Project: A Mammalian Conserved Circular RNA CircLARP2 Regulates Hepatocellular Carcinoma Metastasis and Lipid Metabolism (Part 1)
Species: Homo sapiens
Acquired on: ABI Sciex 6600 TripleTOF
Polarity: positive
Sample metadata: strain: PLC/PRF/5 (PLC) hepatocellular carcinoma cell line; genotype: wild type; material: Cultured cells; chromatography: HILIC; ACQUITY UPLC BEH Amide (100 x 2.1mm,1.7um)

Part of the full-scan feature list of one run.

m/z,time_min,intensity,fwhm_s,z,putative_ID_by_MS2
602.033,5.19,2.9e4,3,-,
1089.027,5.20,2.8e5,13,1,
802.516,5.20,6.7e4,14,1,
720.513,5.20,3.4e4,14,2,
352.003,5.20,3.4e4,24,-,
1171.531,5.20,3.4e4,13,2,
761.513,5.20,3.3e4,15,-,
1143.695,5.20,2.3e4,10,-,
681.014,5.21,5.9e4,18,1,
925.522,5.21,5.7e4,13,1,
1130.528,5.21,5.1e4,12,-,
1007.526,5.21,4.7e4,14,1,
854.997,5.21,2.4e4,16,-,
813.998,5.21,2.3e4,4,1,
649.990,5.22,2.3e4,6,-,
772.993,5.22,2.2e4,18,-,
936.999,5.22,2.1e4,18,1,
1144.028,5.22,2.0e4,8,-,
925.022,5.23,7.4e5,14,-,
1007.025,5.23,6.5e5,14,-,
844.020,5.23,2.3e5,16,1,
1048.525,5.23,5.5e4,13,1,
895.997,5.23,2.2e4,17,1,
1131.028,5.23,2.2e4,13,1,
884.520,5.25,7.3e4,13,1,
966.521,5.25,6.7e4,13,-,
813.993,5.25,2.2e4,13,1,
884.020,5.26,1.7e5,12,1,
802.016,5.26,1.6e5,13,1,
966.022,5.26,1.3e5,13,1,
1048.026,5.26,9.7e4,13,1,
1130.027,5.26,7.5e4,12,-,
720.012,5.26,7.5e4,14,-,
1089.531,5.26,4.3e4,12,1,
638.009,5.26,2.2e4,14,-,
761.016,5.27,1.2e6,16,-,
1008.028,5.27,1.3e5,14,1,
927.019,5.27,3.6e4,11,-,
679.013,5.27,1.8e6,18,1,
268.999,5.31,4.8e6,24,1,
104.991,5.31,3.8e5,28,1,
351.000,5.31,3.8e5,24,-,
186.995,5.32,2.1e6,25,1,
731.993,5.36,2.8e4,19,1,
948.979,5.40,6.7e4,11,1,
1030.984,5.40,5.4e4,12,1,
1112.987,5.40,4.3e4,11,1,
866.977,5.41,7.7e4,11,1,
530.978,5.41,3.9e4,13,1,
608.989,5.41,2.7e4,18,1,
690.990,5.41,2.7e4,18,-,
567.987,5.42,3.9e4,13,2,
649.992,5.42,3.1e4,12,-,
448.976,5.43,2.6e4,13,-,
702.972,5.44,8.9e4,10,1,
784.974,5.44,8.5e4,10,-,
538.965,5.45,8.6e4,10,1,
620.968,5.46,8.8e4,10,-,
456.963,5.46,5.0e4,11,1,
284.971,5.46,4.4e4,13,1,
374.960,5.46,4.1e4,12,1,
226.986,5.46,3.3e4,7,1,
202.967,5.47,2.5e4,11,-,
292.958,5.48,9.4e4,11,1,
128.953,5.49,9.2e4,9,1,
265.110,5.51,2.1e4,20,1,
298.025,5.53,1.3e5,3,1,
321.986,5.53,2.3e4,3,-,
134.018,5.54,1.7e5,5,1,
327.052,5.54,1.1e5,3,-,
256.978,5.54,4.7e4,4,-,
689.165,5.54,3.7e4,2,-,
356.076,5.56,2.1e5,4,1,
245.047,5.56,5.8e4,3,1,
467.106,5.56,4.3e4,3,1,
285.040,5.56,3.2e4,3,1,
335.093,5.56,3.2e4,4,1,
620.154,5.56,2.9e4,2,-,
234.997,5.56,2.8e4,4,1,
287.069,5.57,1.0e5,4,-,
440.118,5.57,5.4e4,3,1,
170.031,5.57,3.0e4,8,1,
329.091,5.59,2.3e5,5,1,
460.158,5.59,5.1e4,5,1,
498.112,5.59,2.8e4,5,-,
132.076,5.60,2.3e6,6,1,C4H10N3O2+
154.058,5.60,5.6e5,6,1,
136.047,5.60,4.3e5,7,1,
176.040,5.60,2.6e5,5,1,
307.109,5.60,2.4e5,5,1,
482.140,5.60,2.0e5,5,1,
635.192,5.60,1.3e5,5,1,
788.243,5.60,8.3e4,4,1,
438.177,5.60,4.5e4,5,1,
941.294,5.60,4.0e4,3,1,
651.163,5.60,2.5e4,5,1,
345.066,5.60,2.3e4,5,1,
114.065,5.60,2.1e4,7,1,
804.215,5.60,2.1e4,5,1,
176.038,5.61,2.5e5,8,1,
285.127,5.61,1.6e5,5,1,
90.054,5.61,1.3e5,6,1,
263.144,5.61,7.3e4,5,1,C8H19N6O4+
416.195,5.61,3.3e4,5,1,
184.093,5.67,9.8e4,5,1,
337.144,5.67,2.5e4,3,1,
125.020,5.68,2.1e4,5,-,
345.197,5.69,4.0e4,5,-,C14H30N2NaO6+
164.028,5.70,9.7e4,12,-,
323.214,5.70,6.8e4,4,1,
118.060,5.70,4.4e4,5,1,C3H8N3O2+
162.112,5.71,3.2e6,5,1,C7H16NO3+
305.068,5.72,7.6e4,11,1,
200.067,5.72,2.5e4,7,1,
103.039,5.73,2.2e4,3,-,
120.065,5.74,2.5e5,10,1,C4H10NO3+
446.107,5.74,8.6e4,10,1,
587.146,5.74,3.5e4,7,1,
74.059,5.75,1.3e5,11,1,
102.054,5.75,1.0e5,11,1,
146.091,5.75,2.9e4,5,1,4-guanidinobutanoic acid; C5H11N3O2 [M+H]+
335.093,5.77,2.2e5,5,1,
351.068,5.77,1.2e5,5,1,
144.101,5.79,1.4e5,5,1,C7H14NO2+
197.089,5.80,6.8e4,7,1,
269.038,5.81,3.7e4,5,1,
291.021,5.81,2.9e4,5,1,
129.065,5.83,4.3e5,6,1,C5H9N2O2+
83.059,5.83,1.1e5,7,1,C4H7N2+
247.055,5.83,4.6e4,4,1,
175.109,5.83,4.3e4,5,1,C7H15N2O3+
184.073,5.86,2.2e4,8,1,C5H15NO4P+
76.039,5.86,2.2e4,7,-,
156.076,5.89,3.2e4,7,-,
261.145,5.91,7.7e4,5,1,
148.042,5.91,5.1e4,7,1,C5H10NO2S+
283.126,5.91,3.7e4,5,1,
1048.824,5.93,2.2e4,4,2,
217.129,5.95,3.1e5,5,1,
229.153,5.95,2.4e4,6,1,
406.131,5.99,1.8e5,5,1,Gal.beta.1-4GlcNAc; C14H25NO11 [M+Na]+
422.105,5.99,9.6e4,5,1,
104.070,5.99,3.6e4,6,1,
87.044,5.99,3.3e4,12,1,C4H7O2+
241.154,6.03,7.5e4,6,1,
261.143,6.03,6.4e4,5,1,
231.169,6.04,9.2e4,4,-,
188.034,6.04,3.6e4,5,1,
166.052,6.04,2.1e4,7,1,
146.116,6.09,1.9e6,6,1,
406.129,6.14,3.6e4,3,-,
422.104,6.14,2.5e4,3,-,
170.092,6.15,7.6e4,5,-,
124.086,6.15,3.3e4,5,1,C6H10N3+
483.108,6.15,2.3e4,3,1,
217.153,6.15,2.3e4,4,1,
171.089,6.15,2.0e4,4,-,
279.101,6.17,6.5e4,4,-,
285.155,6.17,2.9e4,3,1,
160.132,6.19,3.1e5,4,1,
553.166,6.20,9.7e4,8,-,C16H40KN2O12P2+
794.295,6.22,5.9e5,5,1,
1051.396,6.22,5.3e4,4,1,
257.313,6.22,3.2e4,7,-,
417.231,6.22,2.2e4,6,-,
258.109,6.23,9.2e6,6,1,
515.213,6.23,1.2e6,4,1,C16H41N2O12P2+
772.312,6.23,3.9e4,4,1,
810.268,6.23,3.2e4,5,1,
665.742,6.23,2.4e4,3,-,
554.166,6.23,2.1e4,8,-,
104.106,6.24,1.9e5,7,1,
343.198,6.24,4.6e4,5,1,
537.194,6.25,7.9e5,8,1,C16H40N2NaO12P2+
361.208,6.26,5.2e4,7,-,
291.117,6.27,4.8e4,5,1,
284.105,6.28,2.3e4,4,-,
249.052,6.30,1.2e5,6,1,C8H13N2O5S+
271.033,6.30,3.2e4,6,-,
280.092,6.33,1.6e6,5,1,
296.065,6.33,3.8e5,6,1,C8H20NO6P [M+K]+
311.123,6.33,6.5e4,6,1,Glutamyltyrosine; C14H18N2O6 [M+H]+
221.018,6.33,4.1e4,6,1,
467.134,6.34,2.7e4,5,-,
192.074,6.34,2.4e4,6,-,
203.052,6.36,5.0e5,4,1,
247.128,6.36,8.0e4,6,1,
457.140,6.36,2.4e4,4,1,
389.046,6.37,4.4e4,4,1,
198.084,6.37,3.4e4,5,1,
383.114,6.37,2.3e4,4,-,
178.058,6.38,2.0e5,5,1,
517.128,6.38,3.8e4,4,1,
170.092,6.40,1.4e5,13,-,C7H12N3O2+
124.086,6.40,3.7e4,17,1,
260.027,6.40,3.1e4,6,1,
238.044,6.41,1.3e5,5,1,
734.103,6.41,6.2e4,4,1,
971.137,6.41,5.3e4,5,1,
497.060,6.41,3.4e4,4,1,
